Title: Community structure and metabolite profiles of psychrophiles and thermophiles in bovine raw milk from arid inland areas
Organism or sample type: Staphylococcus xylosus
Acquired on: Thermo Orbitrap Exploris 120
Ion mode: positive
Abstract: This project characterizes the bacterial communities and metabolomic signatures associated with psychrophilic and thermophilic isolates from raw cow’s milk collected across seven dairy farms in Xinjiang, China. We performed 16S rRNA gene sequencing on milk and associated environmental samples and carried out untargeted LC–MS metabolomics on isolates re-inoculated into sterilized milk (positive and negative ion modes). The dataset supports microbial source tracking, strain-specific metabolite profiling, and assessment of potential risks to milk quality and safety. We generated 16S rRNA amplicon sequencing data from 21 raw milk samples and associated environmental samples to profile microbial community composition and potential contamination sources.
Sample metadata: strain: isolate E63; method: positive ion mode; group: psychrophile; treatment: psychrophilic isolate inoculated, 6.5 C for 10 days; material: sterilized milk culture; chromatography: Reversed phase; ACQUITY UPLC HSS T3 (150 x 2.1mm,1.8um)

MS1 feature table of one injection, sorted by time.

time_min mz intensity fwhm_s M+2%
5.52 302.2697 5.4e5 3 -
5.53 346.3322 7.2e5 2 -
5.53 158.1542 2.7e6 3 -
5.54 258.2796 1.2e6 3 -
5.54 111.0204 2.7e6 4 -
5.56 111.5193 1.9e6 2 -
5.56 100.0112 1.2e6 5 -
5.57 110.0202 1.8e6 5 -
5.57 297.0763 4.9e5 3 -
5.58 112.0181 1.1e6 5 -
5.59 438.1378 7.0e5 3 -
5.59 433.1824 4.9e5 3 -
5.61 364.2676 1.3e6 2 5
5.62 623.9189 1.1e6 3 -
5.63 111.0204 2.8e6 5 -
5.64 111.5193 2.2e6 8 -
5.64 100.5100 5.4e5 17 -
5.64 316.3215 7.2e7 2 2
5.64 362.8001 6.4e5 3 -
5.65 100.0113 1.3e6 3 -
5.66 272.2954 1.9e7 3 2
5.66 157.9887 6.1e5 47 -
5.67 226.1231 1.6e6 2 -
5.67 437.1943 7.9e5 2 -
5.67 172.1699 8.3e5 3 -
5.68 110.0202 1.6e6 6 -
5.68 100.0113 1.3e6 2 -
5.70 338.3036 5.7e5 3 -
5.70 316.2970 4.8e5 2 -
5.70 112.0181 1.2e6 6 -
5.70 723.5888 7.9e5 3 14
5.71 362.2984 3.4e6 3 -
5.71 360.3479 1.3e6 3 -
5.72 332.3166 1.4e7 3 2
5.72 185.9837 4.6e5 43 -
5.72 272.2953 1.2e7 3 2
5.73 112.0181 1.1e6 5 -
5.73 492.2940 1.1e6 2 5
5.74 304.3005 7.1e5 2 -
5.74 340.2851 4.8e5 3 -
5.75 345.6047 5.3e5 9 -
5.75 297.1678 4.5e5 2 -
5.75 330.3010 8.2e5 3 -
5.75 327.0088 7.0e5 3 90
5.76 111.0204 2.5e6 1 -
5.77 551.2988 3.0e6 2 7
5.77 511.3062 3.0e6 2 6
5.77 110.0201 1.2e6 1 -
5.78 314.3060 1.1e6 2 -
5.80 376.2601 2.3e7 2 3
5.80 398.2420 2.2e7 3 3
5.80 421.3181 1.0e7 3 4
5.80 112.0191 1.2e6 1 -
5.80 393.2869 2.3e7 3 3
5.80 111.0204 2.7e6 7 -
5.80 773.4944 1.7e6 2 14
5.80 768.5389 1.6e6 2 14
5.80 419.3024 7.5e5 2 -
5.81 111.5193 2.2e6 5 -
5.81 100.0113 1.2e6 4 -
5.82 179.1070 3.8e6 3 -
5.83 489.3584 4.9e5 3 -
5.85 100.0113 1.3e6 2 -
5.85 110.0202 1.1e6 3 -
5.86 437.1941 2.2e7 3 5
5.86 415.2122 1.9e7 2 5
5.86 460.2701 8.8e6 3 5
5.86 432.2388 7.1e6 2 5
5.86 851.3988 2.4e6 2 15
5.86 112.0181 1.0e6 11 -
5.86 846.4434 5.7e5 2 19
5.86 453.1682 1.1e6 3 8
5.86 119.0857 4.6e5 3 -
5.88 330.3373 1.1e7 2 2
5.88 100.0113 1.1e6 16 -
5.89 374.3635 9.1e5 2 -
5.89 346.3322 7.0e5 3 -
5.90 256.2276 8.6e5 4 -
5.91 286.3110 2.0e6 3 2
5.92 111.0204 2.2e6 1 -
5.92 323.1471 1.3e6 5 -
5.95 376.3141 1.0e6 3 -
5.95 242.2847 6.6e5 3 -
5.95 288.2538 2.0e6 3 -
5.96 303.1344 5.6e5 2 -
5.97 415.2122 3.0e6 3 5
5.97 238.2169 6.2e5 3 -
5.98 314.3059 4.7e5 3 -
5.99 183.0807 5.9e5 3 -
5.99 493.2816 1.3e6 2 -
5.99 344.3164 8.2e5 3 -
5.99 515.2635 7.4e5 2 -
6.00 111.0204 1.9e6 3 -
6.02 256.3004 1.9e6 3 -
6.03 376.3141 2.7e6 3 -
6.03 751.6204 6.6e5 3 17
6.06 111.0204 1.7e6 4 -
6.06 332.3318 5.6e5 3 -
6.06 302.2695 4.8e5 5 -
6.08 270.3160 1.4e6 4 -
6.10 177.1277 1.5e6 3 -
6.10 195.1019 1.9e7 2 1
6.10 167.0705 6.2e6 2 -
6.11 193.1227 1.1e6 4 -
6.11 149.0599 4.8e5 2 -
6.11 442.4262 5.7e5 2 -
6.11 337.1055 4.8e5 2 -
6.14 302.2695 1.7e6 2 -
6.16 111.0204 1.4e6 3 -
6.18 111.0206 1.4e6 2 -
6.18 860.4694 7.7e5 3 13
6.18 838.4874 5.3e5 3 17
6.18 223.0641 6.3e5 3 -
6.21 573.4886 7.0e5 67 -
6.22 440.4105 1.7e7 2 5
6.22 358.3686 1.6e7 3 3
6.22 484.4366 9.2e5 2 -
6.22 402.3947 9.2e5 3 -
6.22 223.9888 8.5e5 92 -
6.24 374.3633 7.6e5 3 -
6.24 197.0964 6.5e5 3 -
6.25 124.0871 4.1e6 32 -
6.25 314.3422 2.4e6 3 2
6.25 369.1826 5.8e5 3 -
6.26 306.2432 2.6e6 2 -
6.26 110.0201 1.1e6 2 -
6.27 985.6438 5.7e5 3 23
6.29 253.1802 3.4e6 3 -
6.29 197.1175 7.0e5 3 -
6.30 200.2012 1.7e6 3 -
6.30 342.3371 5.5e5 3 -
6.30 110.0201 1.4e6 2 -
6.32 270.3159 1.8e6 4 -
6.33 540.4267 3.5e6 2 9
6.33 276.1598 1.7e6 2 5
6.33 291.1960 1.4e6 2 -
6.33 321.3157 1.2e6 13 -
6.33 908.4700 7.9e5 2 25
6.34 338.3424 1.2e8 15 3
6.34 394.4048 1.3e6 2 -
6.34 813.6854 7.9e5 66 -
6.34 886.4881 5.9e5 2 -
6.34 110.0201 1.6e6 2 -
6.34 315.1962 1.1e6 3 -
6.35 873.5582 4.1e6 3 13
6.35 851.5766 2.1e6 2 16
6.37 284.3317 1.6e7 4 2
6.37 459.3564 6.2e5 2 -
6.37 816.2814 4.8e5 2 -
6.39 110.0202 2.2e6 3 -
6.39 334.2751 1.5e6 3 -
6.39 111.0203 9.6e5 7 -
6.40 374.2671 5.4e5 3 -
6.40 340.3936 4.9e5 3 -
6.41 399.3593 1.5e6 6 -
6.41 476.2989 4.2e6 2 5
6.41 814.6885 4.5e5 63 -
6.42 298.3473 1.2e7 4 2
6.42 379.3365 7.4e5 28 -
6.45 312.3630 1.0e6 3 -
6.46 284.2953 1.3e7 8 -
6.47 651.4815 6.1e5 3 -
6.47 271.2274 4.9e5 4 -
6.49 110.0202 3.2e6 6 -
6.49 687.5029 5.9e5 7 -
6.50 665.5212 6.3e5 7 -
6.52 235.1696 7.0e6 2 -
6.52 326.3786 1.5e6 3 -
6.52 204.1386 1.2e6 2 -
6.53 468.4418 1.3e7 3 6
6.53 249.1853 3.1e6 3 -
6.53 396.4207 1.0e6 3 -
6.54 512.4681 7.6e5 2 -
6.56 545.1505 4.8e5 3 -
6.56 441.3944 4.8e5 6 -
6.56 273.0788 4.6e5 2 -
6.57 315.2324 5.1e5 7 -
6.57 316.2852 2.1e6 3 -
6.57 883.3588 5.6e5 3 -
6.57 878.4033 4.8e5 3 -
6.61 103.6196 4.8e5 3 -
6.61 365.1365 4.9e6 4 3
6.62 414.3585 9.4e5 3 -
6.62 163.0756 1.2e6 4 -
6.62 343.1545 5.5e5 4 -
6.63 221.1539 8.7e5 3 -
6.64 368.4257 1.6e6 3 -
6.64 346.3109 4.6e5 6 -
6.64 103.6196 4.5e5 1 -
6.65 396.4207 8.2e5 3 -
6.66 964.4403 6.3e5 3 -
6.66 502.3452 4.7e5 6 -
6.67 969.3959 8.2e5 3 14
6.67 554.4429 7.0e5 2 -
6.68 219.1747 1.2e6 3 -
6.68 568.4583 2.9e6 3 -
6.69 410.4364 2.1e6 3 -
6.69 457.2875 1.1e6 6 -
6.69 266.2483 6.8e5 4 -
6.69 479.2695 6.2e5 5 -
